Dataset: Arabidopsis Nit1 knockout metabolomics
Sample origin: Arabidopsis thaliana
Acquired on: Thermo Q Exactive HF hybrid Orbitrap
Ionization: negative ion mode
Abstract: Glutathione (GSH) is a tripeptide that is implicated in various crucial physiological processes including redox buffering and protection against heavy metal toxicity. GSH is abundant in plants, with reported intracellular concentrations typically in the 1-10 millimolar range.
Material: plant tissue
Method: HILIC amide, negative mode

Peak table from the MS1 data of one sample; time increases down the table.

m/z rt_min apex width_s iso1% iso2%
278.0517 9.08 4.6e5 3 - -
319.0307 9.08 4.5e5 5 - -
88.9867 9.08 4.2e5 2 - -
100.9324 9.08 3.3e5 15 - -
165.0779 9.08 3.2e5 4 - -
85.0281 9.08 3.2e5 2 - -
290.0689 9.08 3.1e5 3 - -
134.0416 9.09 1.7e6 3 - -
91.0580 9.09 1.6e6 4 - -
287.0498 9.09 1.5e6 3 - -
133.0263 9.09 1.3e6 3 - -
303.0238 9.09 4.9e5 3 - -
335.0258 9.09 4.3e5 4 - -
161.0559 9.09 4.0e5 3 - -
133.9018 9.09 3.1e5 4 - -
114.0185 9.09 2.2e6 4 - -
237.0268 9.09 9.9e5 4 - -
213.0780 9.09 4.0e5 17 - -
195.0018 9.10 4.6e5 5 - -
130.1959 9.10 2.9e5 3 - -
315.0966 9.11 9.0e5 3 - -
293.0992 9.11 5.9e5 4 - -
245.0543 9.11 3.8e5 2 - -
218.0124 9.12 7.1e5 4 - -
238.0191 9.12 6.9e5 4 - -
168.0422 9.13 4.5e6 3 4 -
272.9924 9.13 5.9e5 2 - -
173.1287 9.13 4.5e5 3 - -
387.0572 9.13 3.2e5 2 - -
313.0444 9.13 3.0e5 2 - -
273.0255 9.13 2.9e5 2 - -
131.0815 9.13 2.9e5 3 - -
230.0069 9.13 1.7e6 3 - -
140.0107 9.13 7.7e5 10 - -
280.0357 9.14 2.7e6 4 5 -
475.9896 9.14 1.2e6 9 - -
285.0970 9.14 9.6e5 2 - -
378.0127 9.14 9.2e5 4 - -
250.0932 9.14 4.6e5 3 - -
573.9669 9.14 4.5e5 9 - -
481.0511 9.14 4.3e5 2 - -
233.1505 9.16 1.7e6 3 - -
142.9740 9.16 1.1e6 6 - -
285.1223 9.16 8.8e5 3 - -
405.0919 9.16 5.0e5 4 - -
297.0827 9.16 4.3e5 3 - -
579.0534 9.16 4.1e5 3 - -
383.0991 9.16 3.6e5 2 - -
158.9245 9.17 1.9e6 5 - -
203.0191 9.17 1.3e6 4 15 -
294.9277 9.17 7.9e5 5 - -
481.0762 9.17 4.7e5 2 - -
73.2305 9.17 3.1e5 5 - -
237.9885 9.17 2.8e5 6 - -
390.9007 9.17 1.4e6 5 - -
274.1048 9.17 5.0e5 3 - -
216.9279 9.17 4.0e5 11 - -
229.0115 9.17 3.8e5 2 - -
414.8465 9.17 2.9e5 4 - -
182.0122 9.18 1.3e6 3 - -
488.8776 9.18 3.1e5 6 - -
172.0607 9.19 2.7e6 3 10 -
96.9722 9.20 1.8e6 5 - -
176.9260 9.20 1.3e6 7 - -
176.9762 9.20 5.3e5 5 - -
96.9758 9.20 4.0e5 2 - -
194.9602 9.20 4.0e5 8 - -
358.0558 9.20 2.8e5 3 - -
194.8948 9.21 8.7e5 4 - -
96.9591 9.21 7.0e5 4 - -
391.0764 9.21 4.9e5 9 - -
513.1228 9.21 4.5e5 2 - -
461.1517 9.21 3.1e5 2 - -
254.0704 9.21 3.8e5 2 - -
352.0475 9.21 2.8e5 3 - -
164.9561 9.22 3.2e5 7 - -
91.0024 9.23 1.9e6 4 - -
473.1514 9.24 2.3e6 3 20 -
571.1287 9.24 7.1e5 3 23 -
194.9564 9.24 6.1e5 4 - -
174.9370 9.24 3.6e5 4 - -
159.1129 9.24 3.2e5 2 - -
275.0411 9.26 1.0e6 3 12 -
301.0203 9.26 8.5e5 4 8 -
308.0989 9.26 8.0e5 8 14 -
412.8827 9.26 7.8e5 4 - -
601.1397 9.26 6.1e5 3 27 -
293.0284 9.26 3.1e5 8 - -
272.9925 9.26 2.8e5 4 - -
101.0232 9.27 9.3e5 20 - -
314.9056 9.27 9.2e5 8 - -
196.8942 9.27 4.7e5 6 - -
406.0759 9.27 3.9e5 4 - -
261.0728 9.27 2.8e5 4 - -
194.0122 9.30 3.2e5 2 - -
75.0074 9.30 3.0e5 4 - -
293.0450 9.30 3.9e6 3 12 4
252.0390 9.30 3.1e6 4 7 -
305.0451 9.30 2.3e6 5 10 -
455.9905 9.30 8.0e5 4 - -
111.0076 9.30 5.6e5 4 - -
235.0458 9.30 5.6e5 8 - -
553.9675 9.30 4.4e5 4 - -
263.0175 9.30 4.3e5 11 - -
149.0082 9.30 4.2e5 4 - -
232.0461 9.30 4.1e5 5 10 -
201.0511 9.30 3.8e5 5 - -
273.0254 9.30 3.4e5 8 - -
369.0846 9.30 3.1e5 4 - -
219.0619 9.30 3.1e5 2 - -
154.0956 9.30 2.8e5 3 - -
203.0668 9.32 1.7e6 3 7 -
275.0887 9.32 8.8e5 2 - -
301.0443 9.32 5.3e5 3 - -
185.0561 9.32 4.4e5 3 - -
128.0342 9.33 2.2e6 13 - -
209.0298 9.33 4.8e5 5 - -
300.0491 9.34 1.0e6 5 7 -
223.0456 9.34 7.6e5 5 9 -
159.9644 9.34 5.9e5 12 - -
231.9315 9.34 5.8e5 5 - -
398.0261 9.34 5.5e5 3 - -
319.0308 9.34 3.9e5 9 15 -
221.0299 9.35 5.5e5 3 - -
439.0861 9.36 1.9e6 2 - -
507.1570 9.36 9.5e5 1 - -
309.1319 9.36 8.8e5 1 - -
341.1090 9.37 3.1e6 3 13 -
135.0479 9.37 1.4e6 15 - -
155.0587 9.37 8.5e5 2 - -
93.0445 9.37 5.4e5 2 - -
278.1720 9.37 4.4e5 4 - -
334.1259 9.37 2.9e5 2 - -
515.2211 9.38 1.9e6 2 24 -
502.2860 9.38 6.5e5 4 - -
356.1708 9.38 4.0e5 6 - -
259.1049 9.38 3.6e5 2 - -
369.1984 9.38 2.7e5 5 - -
187.0831 9.38 9.0e5 2 - -
328.1739 9.38 8.4e5 3 - -
219.1094 9.38 4.1e5 4 - -
193.0347 9.38 3.6e5 12 - -
695.4407 9.39 3.4e6 3 28 9
172.4787 9.39 6.1e5 3 - -
173.7310 9.39 5.7e5 3 23 -
86.8038 9.39 5.3e5 3 - -
175.9210 9.39 5.0e5 4 - -
132.0785 9.39 4.9e5 4 - -
170.3532 9.39 4.8e5 4 - -
276.9884 9.40 3.9e5 2 - -
132.0848 9.40 3.2e6 4 8 -
445.1932 9.40 2.8e6 4 11 -
236.0998 9.40 2.6e6 7 5 -
253.0566 9.40 2.3e6 4 5 -
175.1075 9.40 1.9e6 4 7 -
619.3055 9.40 1.9e6 5 24 -
410.2120 9.40 1.3e6 5 - -
584.3243 9.40 8.9e5 8 32 -
170.3553 9.40 6.2e5 4 - -
175.9186 9.40 5.9e5 3 - -
108.0555 9.40 3.2e5 3 - -
241.0918 9.41 5.9e5 8 - -
282.0655 9.41 5.2e5 2 - -
114.0549 9.41 3.3e5 5 - -
167.0436 9.42 1.0e6 13 - -
165.0780 9.42 5.1e5 9 - -
251.0519 9.42 3.1e5 3 - -
225.0612 9.43 3.0e5 15 - -
78.9577 9.45 1.2e6 9 - -
355.0883 9.46 7.4e5 2 - -
154.9976 9.46 7.3e5 10 - -
173.1474 9.46 6.0e5 4 - -
658.2325 9.46 5.3e5 3 - -
184.9851 9.46 4.7e5 4 - -
165.0002 9.46 4.0e5 3 - -
195.0005 9.46 2.8e5 5 - -
241.0118 9.46 2.4e6 2 11 -
669.2110 9.46 1.3e6 2 25 -
677.2747 9.46 1.2e6 2 33 -
503.1622 9.46 8.6e5 2 - -
601.1399 9.46 8.0e5 2 24 -
636.2002 9.46 4.6e5 2 - -
411.2102 9.46 2.7e5 3 - -
128.0342 9.47 1.8e6 1 - -
273.0383 9.48 1.7e6 3 7 -
242.0781 9.48 4.2e5 3 - -
147.0289 9.49 2.0e6 7 - -
274.1047 9.49 1.3e6 2 14 -
134.0165 9.49 9.8e5 4 - -
282.0654 9.50 4.5e5 3 - -
334.1258 9.51 7.0e5 3 14 -
135.0288 9.53 1.2e6 3 - -
135.0174 9.53 4.2e5 12 - -
250.0181 9.53 3.1e5 7 - -
101.0232 9.53 1.0e6 12 - -
271.1050 9.53 9.7e5 4 - -
247.0571 9.53 8.1e5 3 - -
89.0231 9.53 6.0e5 19 - -
321.0940 9.53 3.0e5 3 - -
229.0117 9.53 2.8e5 3 - -
